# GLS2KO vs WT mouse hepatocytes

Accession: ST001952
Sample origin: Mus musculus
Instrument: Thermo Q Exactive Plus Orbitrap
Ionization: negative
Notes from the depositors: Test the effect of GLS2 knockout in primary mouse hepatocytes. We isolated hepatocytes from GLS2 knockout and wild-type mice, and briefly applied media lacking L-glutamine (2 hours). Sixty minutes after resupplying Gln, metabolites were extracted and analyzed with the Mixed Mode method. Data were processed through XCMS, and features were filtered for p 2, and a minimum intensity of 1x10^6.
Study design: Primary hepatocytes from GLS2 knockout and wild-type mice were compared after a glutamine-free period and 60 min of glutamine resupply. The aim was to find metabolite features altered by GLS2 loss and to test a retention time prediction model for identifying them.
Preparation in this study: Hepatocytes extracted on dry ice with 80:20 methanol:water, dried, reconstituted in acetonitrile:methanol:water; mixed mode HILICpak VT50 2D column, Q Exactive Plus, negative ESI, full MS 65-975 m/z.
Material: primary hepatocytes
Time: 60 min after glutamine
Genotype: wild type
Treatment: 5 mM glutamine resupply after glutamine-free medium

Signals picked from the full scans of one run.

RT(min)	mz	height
25.21	316.948	7.5e4
25.21	238.932	7.2e4
25.21	126.925	5.1e4
25.21	186.861	4.6e4
25.24	127.052	8.2e4
25.24	126.885	7.2e4
25.25	126.886	4.8e4
25.28	126.925	8.7e4
25.33	250.840	3.2e5
25.33	224.903	2.0e5
25.33	91.004	1.9e5
25.33	323.972	9.3e4
25.33	127.602	7.5e4
25.33	126.213	7.4e4
25.33	310.052	6.4e4
25.33	99.050	5.8e4
25.34	182.989	2.1e5
25.34	142.996	1.2e5
25.34	262.880	4.5e4
25.37	126.759	2.9e5
25.39	242.065	1.3e5
25.39	211.883	9.4e4
25.39	76.012	6.5e4
25.40	72.993	9.1e4
25.42	126.952	6.1e4
25.48	101.024	1.1e5
25.51	91.004	1.8e5
25.51	83.025	1.4e5
25.51	69.009	1.3e5
25.51	259.022	1.3e5
25.51	72.993	9.0e4
25.51	127.602	6.9e4
25.52	92.025	7.3e4
25.52	98.848	5.5e4
25.52	74.942	4.5e4
25.53	126.760	1.6e5
25.53	127.052	1.5e5
25.55	126.925	4.3e4
25.56	126.760	1.3e5
25.56	69.009	1.1e5
25.56	126.886	5.3e4
25.58	127.602	5.8e4
25.61	126.952	6.1e4
25.64	175.036	3.1e5
25.64	126.884	5.6e4
25.65	132.030	2.2e5
25.67	127.051	2.5e5
25.68	126.759	1.6e5
25.70	126.885	8.7e4
25.70	72.993	8.1e4
25.74	126.952	4.8e4
25.78	69.009	1.1e5
25.78	126.925	8.9e4
25.80	126.858	6.0e4
25.80	126.886	5.8e4
25.81	126.926	7.2e4
25.83	414.044	1.1e5
25.83	347.060	6.2e4
25.83	495.950	5.8e4
25.83	473.969	5.6e4
25.86	96.970	6.4e4
25.90	91.004	1.7e5
25.90	76.012	8.5e4
25.90	72.993	8.5e4
25.90	218.067	5.5e4
25.92	69.009	1.2e5
25.92	126.214	5.6e4
25.93	127.602	5.8e4
25.93	126.556	5.1e4
25.94	126.858	5.4e4
25.97	200.057	2.0e5
26.06	126.925	6.2e4
26.08	126.760	1.5e5
26.08	127.052	1.2e5
26.09	91.004	1.7e5
26.12	126.885	6.5e4
26.13	196.023	6.4e4
26.13	126.858	4.9e4
26.15	126.759	2.6e5
26.19	156.030	1.8e5
26.19	126.760	1.2e5
26.19	83.025	1.2e5
26.19	174.041	5.2e4
26.19	126.214	4.5e4
26.21	126.759	3.1e5
26.21	99.050	5.8e4
26.22	98.025	6.4e4
26.22	126.925	5.3e4
26.22	98.848	4.3e4
26.24	126.925	6.6e4
26.25	126.885	5.5e4
26.27	126.926	6.1e4
26.31	194.893	2.7e5
26.31	182.989	1.9e5
26.31	91.004	1.8e5
26.31	89.024	1.3e5
26.31	72.993	1.0e5
26.31	76.012	8.6e4
26.31	211.883	8.2e4
26.33	134.047	1.4e5
